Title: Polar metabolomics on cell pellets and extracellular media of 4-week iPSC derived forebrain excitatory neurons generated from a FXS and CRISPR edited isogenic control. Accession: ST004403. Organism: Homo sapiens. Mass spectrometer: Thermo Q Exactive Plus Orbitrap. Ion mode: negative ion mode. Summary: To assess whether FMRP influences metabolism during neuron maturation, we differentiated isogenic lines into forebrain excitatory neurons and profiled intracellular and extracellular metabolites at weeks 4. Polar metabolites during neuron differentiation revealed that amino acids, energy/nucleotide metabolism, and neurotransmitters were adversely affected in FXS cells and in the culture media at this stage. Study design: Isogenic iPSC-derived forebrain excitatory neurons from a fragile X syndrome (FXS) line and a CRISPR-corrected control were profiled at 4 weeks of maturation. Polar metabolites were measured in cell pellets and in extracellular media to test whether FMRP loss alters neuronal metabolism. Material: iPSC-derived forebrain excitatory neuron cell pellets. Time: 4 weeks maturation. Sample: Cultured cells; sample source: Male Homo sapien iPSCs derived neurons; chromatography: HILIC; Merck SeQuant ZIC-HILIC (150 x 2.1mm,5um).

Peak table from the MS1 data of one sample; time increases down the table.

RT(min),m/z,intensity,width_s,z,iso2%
0.54,130.050,8.1e4,9,-,-
0.54,276.101,8.0e4,12,-,-
0.54,271.132,7.9e4,12,-,-
0.54,228.052,7.8e4,7,-,-
0.54,254.080,7.0e4,4,-,-
0.54,148.014,6.8e4,6,-,-
0.54,306.111,6.5e4,4,-,-
0.54,298.106,6.4e4,4,-,-
0.54,242.116,6.4e4,4,-,-
0.54,228.100,6.2e4,9,-,-
0.54,225.098,5.7e4,4,-,-
0.54,258.111,5.7e4,4,-,-
0.59,164.071,7.8e4,35,-,-
0.61,117.020,3.8e5,6,-,-
0.61,188.046,9.3e4,20,-,-
0.61,279.112,7.0e4,4,-,-
0.61,135.011,6.8e4,6,-,-
0.61,168.049,6.0e4,6,-,-
0.66,136.039,8.2e4,25,-,-
0.69,117.019,2.3e5,6,-,-
0.69,171.030,8.8e4,6,-,-
0.69,145.059,7.9e4,7,-,-
0.69,111.008,7.1e4,14,-,-
0.69,208.062,6.7e4,7,-,-
0.69,221.068,6.5e4,4,-,-
0.69,127.075,6.1e4,7,-,-
0.69,235.083,6.0e4,4,-,-
0.69,141.091,5.6e4,10,-,-
0.69,198.042,5.4e4,7,-,-
0.74,80.010,8.7e4,36,-,-
0.74,164.115,7.0e4,12,-,-
0.76,178.081,1.0e5,13,-,-
0.76,158.126,8.3e4,13,-,-
0.76,178.098,6.6e4,12,-,-
0.76,220.146,6.2e4,3,-,-
0.76,164.071,5.8e4,7,-,-
0.78,126.904,5.4e4,6,-,-
0.83,117.020,4.0e5,10,-,-
0.83,134.046,1.9e5,46,-,-
0.83,168.041,1.6e5,26,-,-
0.83,215.068,1.2e5,16,-,-
0.83,93.027,1.1e5,33,-,-
0.83,174.086,1.1e5,6,-,-
0.83,217.109,1.0e5,7,-,-
0.83,129.045,9.8e4,19,-,-
0.83,127.014,9.8e4,7,-,-
0.83,195.067,9.7e4,16,-,-
0.83,176.093,9.6e4,12,-,-
0.83,96.019,9.5e4,10,-,-
0.83,201.041,9.2e4,17,-,-
0.83,145.059,9.2e4,17,-,-
0.83,126.066,8.6e4,13,-,-
0.83,148.014,8.6e4,9,-,-
0.83,175.025,8.5e4,14,-,-
0.83,215.105,8.3e4,19,-,-
0.83,129.029,8.3e4,7,-,-
0.83,148.087,8.0e4,19,-,-
0.83,207.052,7.4e4,13,-,-
0.83,169.061,7.3e4,9,-,-
0.83,165.030,7.0e4,10,-,-
0.83,205.109,6.9e4,7,-,-
0.83,151.025,6.7e4,9,-,-
0.83,192.041,6.6e4,10,-,-
0.83,232.120,6.2e4,7,-,-
0.83,235.083,5.9e4,4,-,-
0.83,223.083,5.9e4,4,-,-
0.83,228.100,5.8e4,7,-,-
0.83,154.025,5.8e4,7,-,-
0.83,122.043,5.8e4,7,-,-
0.83,206.163,5.7e4,12,-,-
0.83,151.039,5.5e4,7,-,-
0.86,181.072,7.5e4,20,-,-
0.86,163.025,6.7e4,7,-,-
0.86,139.070,5.6e4,7,-,-
0.88,123.044,8.7e4,59,-,-
0.88,126.904,5.4e4,7,-,-
0.90,154.946,8.6e4,33,-,-
0.93,121.028,3.0e5,13,-,-
0.93,214.092,6.7e4,15,-,-
0.95,176.071,7.2e4,7,-,-
0.98,198.954,7.4e4,9,-,-
1.03,117.020,4.7e5,9,-,-
1.03,227.105,2.2e5,6,-,-
1.03,215.068,1.5e5,15,-,-
1.03,239.068,1.3e5,3,-,-
1.03,195.067,1.3e5,9,-,-
1.03,220.084,1.3e5,4,-,-
1.03,174.030,1.2e5,23,-,-
1.03,217.084,1.2e5,28,-,-
1.03,181.072,1.2e5,6,-,-
1.03,186.041,1.2e5,20,-,-
1.03,186.067,1.1e5,12,-,-
1.03,199.081,1.1e5,52,-,-
1.03,101.982,1.1e5,7,-,-
1.03,167.045,1.1e5,45,-,-
1.03,205.109,1.0e5,6,-,-
1.03,207.052,9.2e4,7,-,-
1.03,298.106,9.1e4,4,-,-
1.03,226.092,8.8e4,6,-,-
1.03,144.043,8.5e4,30,-,-
